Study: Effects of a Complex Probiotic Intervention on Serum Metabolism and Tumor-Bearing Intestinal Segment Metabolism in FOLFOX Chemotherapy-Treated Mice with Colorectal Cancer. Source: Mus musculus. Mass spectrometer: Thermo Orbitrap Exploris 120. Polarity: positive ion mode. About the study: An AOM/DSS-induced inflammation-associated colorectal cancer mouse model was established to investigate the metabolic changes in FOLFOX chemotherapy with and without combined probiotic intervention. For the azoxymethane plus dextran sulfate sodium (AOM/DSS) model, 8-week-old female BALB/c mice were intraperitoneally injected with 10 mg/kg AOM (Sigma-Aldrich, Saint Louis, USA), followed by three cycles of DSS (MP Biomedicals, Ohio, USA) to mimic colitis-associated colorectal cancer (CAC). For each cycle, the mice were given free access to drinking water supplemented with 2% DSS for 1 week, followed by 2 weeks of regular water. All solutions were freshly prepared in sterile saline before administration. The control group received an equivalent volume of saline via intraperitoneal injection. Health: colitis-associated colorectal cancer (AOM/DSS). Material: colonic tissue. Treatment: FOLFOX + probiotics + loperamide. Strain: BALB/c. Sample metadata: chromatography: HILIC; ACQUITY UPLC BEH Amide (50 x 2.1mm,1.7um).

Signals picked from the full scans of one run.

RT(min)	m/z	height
3.28	312.191	2.7e5
3.28	123.941	2.6e5
3.28	310.176	2.6e5
3.28	167.081	2.6e5
3.28	182.081	2.4e5
3.28	298.187	2.3e5
3.29	322.187	2.6e6
3.29	218.113	2.4e6
3.29	257.124	1.6e6
3.29	200.103	1.3e6
3.29	232.165	1.3e6
3.29	153.991	1.1e6
3.29	230.113	1.1e6
3.29	231.145	1.1e6
3.29	78.956	7.8e5
3.29	218.138	7.1e5
3.29	188.128	7.0e5
3.29	200.128	6.8e5
3.29	156.077	5.5e5
3.29	334.187	5.5e5
3.29	190.143	4.4e5
3.29	157.083	4.2e5
3.29	158.092	2.3e5
3.29	271.140	2.2e5
3.30	144.927	1.7e6
3.30	227.114	1.2e6
3.30	269.039	1.1e6
3.30	203.139	9.2e5
3.30	209.128	8.0e5
3.30	290.884	7.4e5
3.30	239.983	5.9e5
3.30	144.047	4.9e5
3.30	122.071	4.7e5
3.30	387.235	4.2e5
3.30	155.081	3.5e5
3.30	99.055	2.2e5
3.31	321.986	3.0e6
3.31	216.022	2.9e6
3.31	345.947	2.1e6
3.31	279.975	2.0e6
3.31	256.014	1.8e6
3.31	361.978	1.5e6
3.31	132.069	1.3e6
3.31	403.988	1.3e6
3.31	202.969	1.2e6
3.31	385.940	9.2e5
3.31	174.011	8.0e5
3.31	132.085	7.9e5
3.31	467.943	5.2e5
3.31	163.098	5.2e5
3.31	266.923	3.9e5
3.31	120.966	3.4e5
3.31	306.159	2.4e5
3.33	438.916	2.6e6
3.33	380.027	1.1e6
3.33	460.924	9.5e5
3.33	270.978	5.5e5
3.33	544.906	5.4e5
3.33	242.961	5.3e5
3.33	566.888	5.3e5
3.33	628.889	5.2e5
3.33	390.936	4.5e5
3.33	588.871	4.0e5
3.33	90.976	3.7e5
3.33	734.852	3.6e5
3.33	732.874	3.4e5
3.33	672.852	3.1e5
3.33	135.003	2.9e5
3.33	344.984	2.7e5
3.33	673.960	2.6e5
3.34	562.930	2.9e6
3.34	387.969	2.3e6
3.34	158.030	2.1e6
3.34	404.002	2.0e6
3.34	644.933	1.9e6
3.34	540.948	1.9e6
3.34	516.987	1.9e6
3.34	520.919	1.7e6
3.34	376.942	1.6e6
3.34	528.014	1.6e6
3.34	702.975	1.6e6
3.34	458.945	1.5e6
3.34	622.950	1.5e6
3.34	578.961	1.4e6
3.34	551.975	1.4e6
3.34	155.056	1.3e6
3.34	144.985	1.2e6
3.34	469.972	1.2e6
3.34	390.994	1.1e6
3.34	518.966	1.1e6
3.34	679.013	1.1e6
3.34	177.037	1.1e6
3.34	646.912	1.1e6
3.34	586.890	1.0e6
3.34	542.927	1.0e6
3.34	287.070	9.5e5
3.34	146.019	9.5e5
3.34	726.936	9.3e5
3.34	472.997	9.0e5
3.34	254.982	8.9e5
3.34	449.969	8.9e5
3.34	564.909	8.7e5
3.34	624.930	8.3e5
3.34	704.953	8.1e5
3.34	529.993	7.8e5
3.34	626.910	7.6e5
3.34	482.906	7.4e5
3.34	192.014	7.1e5
3.34	447.990	7.0e5
3.34	520.945	7.0e5
3.34	308.933	6.9e5
3.34	728.914	6.8e5
3.34	730.894	6.3e5
3.34	706.933	6.1e5
3.34	668.894	6.0e5
3.34	294.938	6.0e5
3.34	493.933	5.9e5
3.34	648.891	5.8e5
3.34	365.986	5.6e5
3.34	808.939	5.6e5
3.34	198.022	4.5e5
3.34	708.914	4.4e5
3.34	448.978	4.2e5
3.34	533.951	3.6e5
3.34	172.030	3.4e5
3.34	750.897	3.2e5
3.34	228.022	3.1e5
3.34	575.936	2.9e5
3.34	710.891	2.7e5
3.34	626.883	2.6e5
3.34	172.979	2.6e5
3.34	271.973	2.3e5
3.35	133.074	2.8e6
3.35	328.035	1.2e6
3.35	246.032	9.6e5
3.35	602.922	7.6e5
3.35	471.951	6.5e5
3.35	410.038	6.4e5
3.35	427.963	6.0e5
3.35	509.964	4.8e5
3.35	268.015	4.8e5
3.35	511.970	4.5e5
3.35	812.898	3.8e5
3.35	595.952	3.8e5
3.35	617.933	3.4e5
3.35	137.045	3.4e5
3.35	639.916	2.6e5
3.35	272.957	2.2e5
3.36	504.888	1.5e6
3.36	269.993	5.3e5
3.36	317.924	5.3e5
3.36	522.925	4.7e5
3.36	544.880	4.5e5
3.36	378.921	3.5e5
3.36	679.934	2.5e5
3.36	701.916	2.4e5
3.37	400.903	2.1e6
3.37	318.900	1.8e6
3.37	484.885	1.1e6
3.37	351.995	7.1e5
3.37	506.867	5.5e5
3.37	208.938	5.0e5
3.37	650.871	4.7e5
3.37	411.010	3.0e5
3.37	758.815	2.9e5
3.37	106.971	2.4e5
3.38	380.874	2.7e6
3.38	446.846	2.2e6
3.38	424.864	2.1e6
3.38	570.847	1.5e6
3.38	464.882	1.3e6
3.38	508.846	1.1e6
3.38	462.878	1.1e6
3.38	676.811	9.4e5
3.38	462.902	8.8e5
3.38	319.895	8.7e5
3.38	630.868	8.1e5
3.38	309.986	8.0e5
3.38	118.061	8.0e5
3.38	524.904	7.9e5
3.38	546.886	7.9e5
3.38	528.849	7.8e5
3.38	652.849	6.9e5
3.38	552.811	6.4e5
3.38	968.776	6.2e5
3.38	380.899	6.0e5
3.38	375.957	5.4e5
3.38	329.007	5.2e5
3.38	590.850	5.1e5
3.38	614.811	5.1e5
3.38	252.928	5.0e5
3.38	906.775	4.8e5
3.38	694.846	4.1e5
3.38	610.858	4.0e5
3.38	1052.757	4.0e5
3.38	674.832	3.8e5
3.38	882.815	3.4e5
3.38	966.796	3.0e5
3.38	880.835	2.9e5
3.39	323.217	3.0e6
